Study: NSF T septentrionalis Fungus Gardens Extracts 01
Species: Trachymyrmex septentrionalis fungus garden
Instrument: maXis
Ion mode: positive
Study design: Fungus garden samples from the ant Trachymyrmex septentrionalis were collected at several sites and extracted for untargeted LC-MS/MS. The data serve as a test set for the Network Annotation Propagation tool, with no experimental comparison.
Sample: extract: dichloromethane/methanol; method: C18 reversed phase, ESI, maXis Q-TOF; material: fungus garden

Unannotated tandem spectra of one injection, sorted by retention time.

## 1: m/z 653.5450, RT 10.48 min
mass_to_charge: [190.124, 192.139, 216.103, 218.114, 220.094, 225.076, 236.128, 246.111, 261.218, 262.109, 263.108, 264.122, 265.129, 280.117, 282.132, 432.234, 544.362, 634.578]
RelativeIntensity: [154, 233, 248, 125, 258, 120, 342, 115, 88, 957, 151, 1000, 284, 297, 316, 100, 464, 118]

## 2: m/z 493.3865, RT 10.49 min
mass_to_charge: [223.126, 228.262, 263.234, 269.136, 273.008, 283.090, 300.813, 355.152, 381.261, 382.261, 385.391, 414.316, 446.435, 449.453, 465.409, 490.432, 490.497, 493.382]
RelativeIntensity: [49, 49, 50, 455, 54, 36, 44, 38, 1000, 221, 48, 47, 38, 41, 36, 43, 41, 797]

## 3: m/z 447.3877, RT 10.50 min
mass_to_charge: [177.169, 185.129, 216.150, 225.155, 229.199, 247.248, 257.186, 258.205, 261.253, 274.253, 327.305, 339.313, 341.322, 383.361, 393.354, 394.355, 411.369, 429.371]
RelativeIntensity: [199, 209, 152, 222, 162, 146, 172, 154, 132, 137, 156, 171, 179, 146, 1000, 209, 356, 179]

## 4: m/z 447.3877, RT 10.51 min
mass_to_charge: [182.101, 185.129, 201.165, 211.145, 212.151, 215.181, 239.172, 243.218, 247.243, 255.214, 295.240, 299.271, 384.373, 393.351, 394.361, 399.350, 411.366, 412.362]
RelativeIntensity: [221, 204, 215, 267, 210, 210, 206, 291, 278, 285, 444, 363, 212, 1000, 435, 210, 535, 325]

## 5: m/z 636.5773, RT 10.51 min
mass_to_charge: [190.117, 192.138, 195.123, 218.115, 221.084, 239.148, 262.110, 264.122, 266.133, 282.138, 283.174, 355.343, 482.240, 506.349, 633.504, 634.487, 634.632, 634.932]
RelativeIntensity: [161, 252, 127, 186, 128, 220, 147, 1000, 128, 126, 350, 108, 111, 114, 489, 138, 156, 138]

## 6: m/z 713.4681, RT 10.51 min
mass_to_charge: [176.991, 195.002, 245.230, 299.261, 523.470, 524.477, 525.480, 551.495, 567.335, 573.505, 575.505, 658.496, 662.626, 692.504, 693.495, 711.471, 711.628, 713.464]
RelativeIntensity: [32, 200, 37, 69, 1000, 300, 60, 43, 38, 43, 41, 40, 72, 58, 43, 46, 32, 897]

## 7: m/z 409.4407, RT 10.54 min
mass_to_charge: [172.121, 184.121, 191.183, 201.131, 203.176, 205.197, 217.156, 229.158, 241.205, 256.259, 275.284, 284.291, 285.298, 286.293, 329.323, 359.155, 393.349, 407.200]
RelativeIntensity: [488, 345, 345, 261, 374, 537, 301, 330, 424, 212, 522, 1000, 813, 325, 241, 389, 202, 325]

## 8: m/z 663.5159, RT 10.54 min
mass_to_charge: [225.081, 313.285, 351.252, 364.369, 377.293, 405.344, 407.281, 495.224, 523.465, 564.492, 601.454, 603.457, 659.490, 660.497, 660.531, 661.424, 661.473, 663.514]
RelativeIntensity: [60, 34, 81, 27, 25, 24, 29, 25, 40, 26, 29, 40, 41, 31, 67, 26, 116, 1000]

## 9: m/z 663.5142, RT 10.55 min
mass_to_charge: [201.156, 208.068, 215.176, 292.124, 309.238, 351.252, 352.254, 353.268, 363.346, 407.272, 523.477, 563.507, 601.435, 625.515, 660.491, 661.435, 661.475, 663.516]
RelativeIntensity: [44, 35, 35, 41, 38, 174, 62, 36, 40, 50, 43, 57, 37, 39, 65, 40, 115, 1000]

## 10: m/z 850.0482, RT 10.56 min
mass_to_charge: [227.039, 299.064, 345.199, 351.251, 355.069, 461.343, 575.496, 576.501, 579.374, 580.371, 705.491, 706.510, 707.502, 808.000, 808.999, 831.646, 846.619, 847.562]
RelativeIntensity: [36, 44, 39, 53, 58, 32, 64, 42, 35, 35, 99, 65, 39, 1000, 145, 49, 45, 61]

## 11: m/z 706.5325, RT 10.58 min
mass_to_charge: [436.272, 439.207, 453.218, 550.417, 551.329, 551.502, 552.504, 553.510, 565.343, 566.348, 579.361, 589.511, 594.404, 595.413, 691.484, 692.488, 693.493, 704.617]
RelativeIntensity: [88, 113, 187, 160, 97, 587, 305, 114, 632, 217, 327, 178, 105, 81, 1000, 408, 93, 88]

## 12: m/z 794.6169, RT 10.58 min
mass_to_charge: [197.081, 203.177, 205.054, 206.028, 217.194, 220.071, 235.095, 236.100, 238.112, 258.226, 369.375, 425.331, 447.383, 523.471, 736.532, 790.616, 792.593, 794.608]
RelativeIntensity: [134, 78, 53, 52, 50, 79, 1000, 122, 54, 49, 53, 50, 51, 61, 56, 52, 119, 305]

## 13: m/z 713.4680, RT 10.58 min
mass_to_charge: [195.006, 195.047, 225.225, 226.228, 236.082, 299.168, 299.256, 311.220, 340.142, 480.333, 523.473, 524.477, 537.485, 559.463, 573.485, 693.496, 710.538, 713.465]
RelativeIntensity: [147, 34, 33, 37, 34, 41, 66, 35, 47, 37, 946, 302, 45, 33, 71, 84, 33, 1000]

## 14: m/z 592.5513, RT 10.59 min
mass_to_charge: [184.952, 195.125, 196.123, 229.156, 233.217, 239.149, 240.154, 245.253, 253.155, 309.307, 310.319, 313.268, 327.339, 366.374, 459.373, 502.266, 590.481, 590.555]
RelativeIntensity: [130, 138, 88, 91, 95, 1000, 91, 109, 118, 107, 149, 150, 174, 91, 104, 112, 139, 116]

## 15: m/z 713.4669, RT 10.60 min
mass_to_charge: [187.150, 195.006, 299.259, 407.368, 523.471, 524.476, 537.495, 545.449, 566.349, 573.485, 575.496, 590.532, 692.486, 693.488, 709.572, 713.469]
RelativeIntensity: [33, 70, 38, 33, 1000, 192, 36, 39, 57, 48, 36, 34, 33, 43, 33, 872]

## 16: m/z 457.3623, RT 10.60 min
mass_to_charge: [237.039, 249.125, 259.027, 367.132, 379.262, 382.124, 400.361, 414.267, 439.272, 442.442, 457.365]
RelativeIntensity: [59, 87, 91, 43, 100, 89, 79, 85, 82, 65, 1000]

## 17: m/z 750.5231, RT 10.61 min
mass_to_charge: [184.100, 327.073, 423.362, 439.215, 453.220, 454.229, 551.318, 565.344, 566.346, 567.345, 575.502, 579.360, 580.375, 689.469, 691.484, 692.488, 693.503, 748.530]
RelativeIntensity: [43, 65, 43, 82, 107, 75, 69, 399, 77, 53, 147, 155, 74, 45, 1000, 566, 67, 47]

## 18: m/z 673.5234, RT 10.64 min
mass_to_charge: [177.088, 178.092, 193.120, 229.166, 265.177, 266.177, 281.177, 282.108, 337.232, 338.232, 354.259, 425.326, 426.338, 497.373, 498.389, 575.518, 671.515, 673.533]
RelativeIntensity: [1000, 92, 646, 56, 538, 97, 52, 74, 778, 98, 50, 90, 59, 179, 97, 99, 52, 136]

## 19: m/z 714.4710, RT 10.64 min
mass_to_charge: [195.004, 196.011, 225.232, 240.243, 299.257, 348.278, 423.317, 523.471, 524.479, 525.478, 551.510, 564.472, 573.483, 576.529, 679.899, 688.378, 712.250, 714.470]
RelativeIntensity: [262, 36, 33, 41, 95, 38, 41, 1000, 290, 43, 38, 37, 51, 40, 36, 35, 44, 790]

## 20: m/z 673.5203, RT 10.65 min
mass_to_charge: [177.087, 193.122, 265.178, 265.273, 266.177, 281.204, 337.235, 338.240, 339.236, 341.315, 353.259, 425.324, 426.324, 497.384, 575.505, 656.508, 671.453, 671.509]
RelativeIntensity: [1000, 455, 365, 129, 167, 163, 781, 150, 86, 84, 97, 167, 87, 245, 165, 87, 144, 106]

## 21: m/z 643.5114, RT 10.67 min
mass_to_charge: [177.088, 178.094, 193.119, 193.193, 194.121, 209.148, 247.116, 266.173, 327.230, 337.233, 338.233, 345.243, 353.261, 481.371, 497.387, 498.384, 517.485, 641.393]
RelativeIntensity: [976, 107, 845, 37, 70, 52, 44, 41, 33, 1000, 68, 45, 110, 42, 333, 112, 40, 41]

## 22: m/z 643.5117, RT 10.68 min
mass_to_charge: [177.086, 193.120, 194.131, 217.160, 220.161, 235.169, 255.145, 280.229, 308.220, 337.235, 338.249, 340.247, 353.268, 497.381, 616.978, 640.687, 641.349, 641.503]
RelativeIntensity: [1000, 610, 98, 97, 96, 85, 98, 96, 94, 705, 168, 87, 129, 489, 85, 87, 127, 131]

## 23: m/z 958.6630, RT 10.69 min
mass_to_charge: [178.157, 185.103, 233.226, 250.143, 339.121, 341.126, 360.188, 407.177, 407.210, 410.336, 474.226, 489.220, 507.371, 577.427, 623.231, 777.500, 956.661, 958.662]
RelativeIntensity: [55, 41, 44, 46, 81, 49, 59, 71, 77, 51, 44, 43, 46, 46, 54, 43, 63, 1000]

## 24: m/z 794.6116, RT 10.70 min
mass_to_charge: [173.131, 197.083, 198.081, 235.097, 236.098, 237.111, 250.109, 263.133, 339.289, 374.228, 386.235, 523.470, 714.542, 790.627, 791.639, 792.610, 792.743, 794.609]
RelativeIntensity: [47, 196, 47, 610, 98, 79, 65, 62, 50, 50, 70, 64, 120, 257, 246, 168, 53, 1000]

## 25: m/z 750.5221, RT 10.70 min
mass_to_charge: [234.222, 235.227, 565.344, 566.343, 572.534, 575.499, 575.520, 576.504, 577.511, 579.361, 580.370, 691.487, 692.489, 693.496, 709.398, 710.387, 711.959, 713.465]
RelativeIntensity: [500, 158, 496, 286, 178, 78, 82, 80, 123, 176, 145, 1000, 561, 93, 100, 109, 122, 131]

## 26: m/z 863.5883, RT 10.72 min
mass_to_charge: [223.134, 240.236, 275.201, 276.087, 294.108, 297.277, 298.295, 307.267, 309.282, 310.287, 311.109, 467.821, 554.005, 801.558, 803.565, 859.595, 861.587, 863.585]
RelativeIntensity: [44, 45, 57, 40, 46, 129, 41, 60, 146, 79, 93, 41, 41, 53, 228, 52, 118, 1000]

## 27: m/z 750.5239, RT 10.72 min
mass_to_charge: [217.196, 234.221, 453.216, 454.228, 565.345, 566.346, 572.545, 575.505, 576.502, 579.359, 580.365, 691.485, 692.493, 693.488, 709.381, 710.382, 711.387, 713.457]
RelativeIntensity: [95, 434, 202, 79, 532, 267, 201, 123, 182, 166, 150, 1000, 516, 219, 222, 87, 121, 110]

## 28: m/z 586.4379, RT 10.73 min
mass_to_charge: [418.248, 419.253, 474.314, 475.315, 476.314, 530.378, 531.376, 532.385]
RelativeIntensity: [375, 108, 1000, 335, 86, 228, 107, 61]

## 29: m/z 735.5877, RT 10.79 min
mass_to_charge: [233.126, 279.133, 325.200, 325.264, 381.272, 391.259, 392.264, 409.262, 420.260, 521.390, 522.402, 539.396, 651.532, 657.491, 691.479, 732.417, 733.424, 735.586]
RelativeIntensity: [213, 461, 178, 127, 170, 1000, 204, 196, 172, 507, 144, 159, 392, 149, 280, 155, 205, 266]

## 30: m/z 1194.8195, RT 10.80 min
mass_to_charge: [563.232, 619.288, 675.356, 676.353, 729.288, 730.304, 731.414, 732.424, 785.352, 786.345, 788.482, 841.413, 842.421, 843.541, 897.481, 898.481, 899.596, 1194.815]
RelativeIntensity: [282, 251, 517, 141, 436, 165, 469, 283, 1000, 274, 159, 556, 467, 148, 253, 327, 245, 130]

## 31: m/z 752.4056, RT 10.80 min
mass_to_charge: [565.349, 691.484, 692.489, 709.380, 710.385, 711.380, 712.388, 713.382]
RelativeIntensity: [71, 117, 121, 1000, 397, 602, 208, 84]

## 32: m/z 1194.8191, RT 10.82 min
mass_to_charge: [563.231, 564.232, 619.291, 620.297, 675.355, 676.356, 729.285, 731.411, 732.422, 785.349, 787.458, 841.408, 842.438, 843.539, 897.471, 898.513, 900.605, 1194.812]
RelativeIntensity: [315, 212, 358, 265, 420, 342, 1000, 377, 259, 399, 238, 460, 188, 351, 320, 191, 220, 394]

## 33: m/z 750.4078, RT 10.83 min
mass_to_charge: [565.348, 691.486, 692.496, 709.379, 710.384, 711.381, 712.383]
RelativeIntensity: [30, 101, 41, 1000, 451, 580, 150]

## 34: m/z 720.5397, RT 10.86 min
mass_to_charge: [195.002, 436.267, 453.220, 496.293, 497.300, 523.465, 524.477, 545.462, 548.391, 579.365, 580.364, 608.422, 609.412, 703.479, 705.500, 706.509, 707.503, 720.539]
RelativeIntensity: [491, 176, 89, 181, 84, 192, 151, 87, 108, 245, 178, 406, 115, 93, 882, 201, 85, 1000]

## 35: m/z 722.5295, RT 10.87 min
mass_to_charge: [195.006, 306.136, 327.078, 453.218, 454.216, 496.286, 536.477, 548.383, 579.365, 580.361, 608.417, 609.431, 660.523, 705.504, 706.506, 707.494, 719.590, 720.541]
RelativeIntensity: [191, 93, 78, 331, 168, 105, 86, 104, 1000, 360, 537, 127, 73, 812, 435, 119, 101, 857]

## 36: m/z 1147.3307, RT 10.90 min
mass_to_charge: [281.049, 285.012, 299.061, 300.061, 341.017, 355.071, 356.071, 357.066, 359.028, 360.027, 371.102, 372.106, 373.096, 415.041, 429.091, 430.091, 445.125, 446.122]
RelativeIntensity: [120, 93, 306, 111, 91, 1000, 354, 223, 264, 106, 593, 150, 167, 94, 653, 171, 236, 151]

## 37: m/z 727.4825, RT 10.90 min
mass_to_charge: [172.078, 195.006, 273.136, 303.229, 307.256, 327.044, 551.518, 580.363, 581.366, 589.518, 671.306, 706.508, 707.513, 723.509, 725.172, 725.466, 725.570, 727.483]
RelativeIntensity: [35, 73, 49, 35, 42, 41, 55, 58, 45, 35, 37, 63, 131, 41, 38, 45, 41, 1000]

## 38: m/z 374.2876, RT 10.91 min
mass_to_charge: [269.117, 275.027, 356.326, 372.298, 372.331, 374.287]
RelativeIntensity: [59, 65, 72, 33, 133, 1000]

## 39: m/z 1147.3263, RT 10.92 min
mass_to_charge: [281.049, 285.011, 299.064, 300.059, 341.013, 355.069, 356.069, 357.074, 359.028, 371.101, 372.102, 373.087, 429.088, 430.089, 431.089, 445.115, 446.119, 447.116]
RelativeIntensity: [178, 143, 490, 137, 163, 1000, 482, 187, 233, 757, 229, 151, 567, 333, 135, 357, 202, 172]

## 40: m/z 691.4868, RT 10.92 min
mass_to_charge: [327.077, 440.211, 453.234, 454.214, 527.348, 537.481, 551.518, 565.342, 566.351, 567.359, 575.511, 576.511, 577.370, 578.377, 579.375, 580.379, 689.498, 689.560]
RelativeIntensity: [455, 105, 98, 145, 73, 76, 107, 274, 249, 77, 151, 144, 451, 179, 146, 183, 1000, 111]

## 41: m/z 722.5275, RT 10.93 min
mass_to_charge: [195.006, 327.068, 372.257, 453.219, 535.468, 579.363, 580.362, 581.360, 608.418, 609.420, 610.404, 704.490, 705.500, 706.499, 707.513, 719.443, 719.602, 720.543]
RelativeIntensity: [99, 77, 50, 209, 60, 356, 246, 65, 129, 117, 55, 103, 1000, 707, 155, 47, 53, 291]

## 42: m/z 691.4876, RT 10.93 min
mass_to_charge: [218.113, 264.270, 327.084, 439.205, 447.235, 453.218, 455.224, 523.452, 523.480, 527.352, 565.346, 566.328, 575.498, 577.371, 578.372, 579.362, 688.623, 689.495]
RelativeIntensity: [49, 45, 80, 92, 42, 82, 42, 53, 55, 42, 68, 46, 56, 238, 48, 133, 54, 1000]

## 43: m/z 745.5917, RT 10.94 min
mass_to_charge: [201.030, 269.273, 297.088, 299.059, 305.097, 335.218, 433.315, 521.262, 564.562, 603.530, 649.480, 689.489, 690.600, 704.061, 706.516, 729.586, 743.515, 745.594]
RelativeIntensity: [95, 56, 51, 45, 121, 54, 78, 46, 44, 63, 51, 55, 79, 52, 53, 83, 87, 1000]

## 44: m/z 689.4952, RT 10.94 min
mass_to_charge: [223.057, 239.235, 397.370, 439.200, 453.219, 454.229, 465.245, 551.521, 552.518, 565.350, 566.362, 575.508, 577.376, 578.377, 579.366, 590.510, 687.472, 689.495]
RelativeIntensity: [41, 35, 31, 79, 114, 47, 48, 44, 33, 52, 32, 64, 240, 45, 32, 30, 39, 1000]

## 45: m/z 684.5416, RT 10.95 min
mass_to_charge: [193.050, 196.065, 197.074, 211.059, 221.044, 239.023, 239.056, 240.064, 241.071, 257.066, 265.187, 275.144, 307.263, 313.122, 429.101, 552.338, 564.519, 605.460]
RelativeIntensity: [173, 99, 111, 94, 760, 110, 1000, 122, 191, 232, 110, 99, 94, 111, 102, 97, 106, 141]

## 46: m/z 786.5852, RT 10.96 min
mass_to_charge: [195.004, 219.153, 279.082, 338.145, 348.190, 351.217, 353.307, 506.313, 562.308, 575.508, 593.395, 674.453, 705.490, 727.484, 728.487, 783.666, 784.566, 786.586]
RelativeIntensity: [26, 28, 25, 27, 41, 27, 25, 38, 33, 82, 25, 51, 28, 62, 46, 27, 138, 1000]

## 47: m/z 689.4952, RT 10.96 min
mass_to_charge: [223.062, 239.049, 241.072, 242.076, 307.262, 327.075, 453.214, 454.226, 524.471, 565.343, 575.505, 577.366, 578.370, 579.350, 579.388, 580.390, 687.614, 689.496]
RelativeIntensity: [84, 54, 203, 63, 62, 76, 88, 43, 55, 81, 66, 142, 56, 53, 230, 68, 40, 1000]

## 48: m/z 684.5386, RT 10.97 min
mass_to_charge: [179.041, 195.064, 197.077, 213.076, 221.043, 223.061, 234.018, 239.055, 240.055, 241.070, 257.067, 294.239, 307.261, 507.844, 524.473, 563.492, 564.509, 663.612]
RelativeIntensity: [105, 245, 160, 200, 952, 339, 108, 883, 219, 1000, 123, 127, 258, 107, 104, 150, 108, 113]

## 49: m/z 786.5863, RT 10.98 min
mass_to_charge: [244.854, 246.151, 281.099, 295.119, 319.133, 332.197, 337.142, 393.209, 560.322, 575.493, 672.457, 674.461, 675.463, 727.500, 783.573, 784.567, 784.760, 786.587]
RelativeIntensity: [16, 29, 24, 17, 24, 19, 21, 17, 20, 23, 17, 72, 29, 34, 17, 116, 18, 1000]

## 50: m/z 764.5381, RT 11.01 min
mass_to_charge: [246.144, 278.140, 290.147, 305.091, 311.118, 336.143, 383.155, 453.218, 579.364, 580.369, 586.570, 648.551, 705.504, 706.501, 707.509, 727.493, 762.546, 762.605]
RelativeIntensity: [67, 138, 105, 68, 57, 83, 70, 185, 341, 296, 60, 58, 1000, 372, 114, 134, 75, 54]

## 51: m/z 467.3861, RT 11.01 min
mass_to_charge: [173.133, 189.162, 201.164, 215.180, 231.117, 231.217, 255.204, 269.233, 277.171, 288.191, 292.131, 298.309, 316.230, 326.909, 365.338, 380.350, 451.359, 465.428]
RelativeIntensity: [139, 154, 103, 72, 136, 70, 111, 111, 90, 117, 123, 117, 85, 99, 114, 83, 115, 1000]

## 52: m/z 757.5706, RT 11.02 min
mass_to_charge: [203.142, 239.096, 281.054, 299.065, 300.064, 341.017, 355.077, 359.029, 360.028, 415.035, 430.084, 432.229, 515.294, 519.165, 589.484, 645.445, 755.648, 757.571]
RelativeIntensity: [43, 128, 78, 213, 81, 84, 50, 147, 59, 173, 48, 40, 46, 40, 47, 114, 50, 1000]

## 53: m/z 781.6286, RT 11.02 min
mass_to_charge: [184.071, 195.004, 244.133, 246.151, 247.153, 290.139, 291.146, 316.123, 318.133, 334.138, 336.142, 337.146, 614.488, 674.435, 722.611, 735.599, 779.568, 779.622]
RelativeIntensity: [339, 191, 304, 401, 205, 757, 133, 185, 297, 115, 1000, 230, 151, 114, 116, 143, 163, 136]

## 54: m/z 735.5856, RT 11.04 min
mass_to_charge: [249.160, 279.135, 335.267, 377.356, 391.259, 393.267, 409.274, 410.269, 475.278, 493.417, 521.395, 522.389, 539.408, 575.510, 611.396, 651.531, 672.527, 735.576]
RelativeIntensity: [126, 184, 192, 107, 1000, 149, 260, 157, 113, 176, 278, 130, 108, 201, 122, 308, 113, 246]

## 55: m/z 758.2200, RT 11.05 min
mass_to_charge: [221.085, 225.043, 239.095, 240.094, 281.053, 282.051, 299.062, 300.062, 341.020, 355.067, 357.066, 359.027, 360.030, 415.034, 417.036, 429.090, 503.108, 645.440]
RelativeIntensity: [280, 258, 477, 138, 458, 173, 1000, 222, 493, 810, 157, 621, 348, 682, 218, 395, 206, 144]

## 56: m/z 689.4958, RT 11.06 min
mass_to_charge: [197.083, 201.171, 239.051, 241.073, 242.074, 323.223, 407.362, 439.202, 453.228, 465.241, 577.370, 578.379, 579.385, 591.511, 686.417, 686.524, 687.525, 689.495]
RelativeIntensity: [48, 37, 35, 163, 41, 62, 31, 59, 63, 31, 238, 131, 65, 33, 32, 37, 35, 1000]

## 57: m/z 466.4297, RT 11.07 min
mass_to_charge: [210.023, 230.243, 241.215, 267.109, 296.952, 334.328, 348.020, 353.209, 380.420, 436.228, 457.034, 466.430]
RelativeIntensity: [123, 123, 119, 110, 207, 198, 112, 123, 548, 123, 108, 1000]

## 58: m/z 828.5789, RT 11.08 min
mass_to_charge: [221.277, 231.207, 250.121, 271.145, 271.232, 310.279, 418.329, 453.222, 516.394, 546.329, 579.357, 602.516, 705.498, 706.513, 747.518, 825.593, 825.814, 825.952]
RelativeIntensity: [193, 172, 161, 145, 149, 161, 155, 151, 153, 166, 696, 153, 907, 1000, 166, 281, 159, 280]

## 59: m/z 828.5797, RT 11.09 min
mass_to_charge: [183.117, 197.078, 205.078, 267.097, 339.292, 395.098, 421.343, 453.220, 454.222, 579.358, 580.306, 705.497, 706.503, 741.677, 794.618, 825.637, 825.753, 825.971]
RelativeIntensity: [88, 76, 91, 97, 76, 92, 100, 108, 154, 215, 94, 1000, 333, 78, 85, 117, 100, 112]

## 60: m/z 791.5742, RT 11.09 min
mass_to_charge: [209.136, 235.104, 296.979, 297.277, 342.989, 378.279, 413.055, 500.203, 569.428, 678.454, 679.450, 682.500, 704.097, 705.493, 706.493, 788.603, 789.556, 791.576]
RelativeIntensity: [188, 153, 162, 150, 155, 151, 144, 153, 144, 352, 237, 170, 159, 438, 405, 166, 666, 1000]
